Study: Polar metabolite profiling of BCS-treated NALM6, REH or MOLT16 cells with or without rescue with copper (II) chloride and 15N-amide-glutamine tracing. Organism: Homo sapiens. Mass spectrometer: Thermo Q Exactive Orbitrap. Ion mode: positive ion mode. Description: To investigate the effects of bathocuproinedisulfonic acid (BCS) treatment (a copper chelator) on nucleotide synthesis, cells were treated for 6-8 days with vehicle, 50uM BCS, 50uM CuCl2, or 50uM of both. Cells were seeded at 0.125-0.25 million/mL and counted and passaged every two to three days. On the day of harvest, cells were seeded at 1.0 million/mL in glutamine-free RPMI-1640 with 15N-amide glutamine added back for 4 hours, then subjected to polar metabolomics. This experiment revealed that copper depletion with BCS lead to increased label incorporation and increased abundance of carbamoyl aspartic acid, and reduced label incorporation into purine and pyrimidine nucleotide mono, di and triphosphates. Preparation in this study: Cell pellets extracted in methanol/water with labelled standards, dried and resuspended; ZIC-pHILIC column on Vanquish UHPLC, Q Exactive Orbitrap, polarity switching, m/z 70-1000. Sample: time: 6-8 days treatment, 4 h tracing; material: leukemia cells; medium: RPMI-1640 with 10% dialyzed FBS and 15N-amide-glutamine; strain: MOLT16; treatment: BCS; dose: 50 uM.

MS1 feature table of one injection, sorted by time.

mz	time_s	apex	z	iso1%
135.081	502	2.5e5	-	-
120.056	502	2.4e5	-	-
193.109	502	2.3e5	-	-
142.134	502	2.1e5	-	-
123.092	502	2.1e5	-	-
141.114	502	2.1e5	-	-
152.034	502	2.0e5	-	-
235.130	502	1.7e5	-	-
137.108	502	1.7e5	-	-
218.140	502	1.6e5	-	-
212.151	502	1.6e5	-	-
247.129	502	1.5e5	-	-
82.065	502	1.3e5	-	-
177.077	502	1.1e5	-	-
156.150	502	1.0e5	-	-
271.042	502	9.6e4	-	-
104.071	504	6.9e5	-	-
175.098	504	2.0e5	-	-
164.082	504	1.5e5	-	-
102.128	504	1.4e5	-	-
156.113	505	4.4e5	-	-
183.088	505	4.3e5	-	-
102.066	505	3.0e5	-	-
182.104	505	2.5e5	-	-
170.093	505	2.5e5	-	-
286.065	505	2.2e5	-	-
198.135	505	1.3e5	-	-
169.072	505	1.3e5	-	-
223.092	505	1.2e5	-	-
161.092	505	1.1e5	-	-
90.091	505	1.0e5	-	-
181.991	505	9.3e4	-	-
169.109	507	8.0e5	-	-
112.051	507	7.7e5	-	-
114.103	507	6.6e5	-	-
166.071	507	5.8e5	-	-
124.095	507	5.3e5	-	-
144.113	507	4.9e5	-	-
154.134	507	3.7e5	-	-
121.064	507	3.6e5	-	-
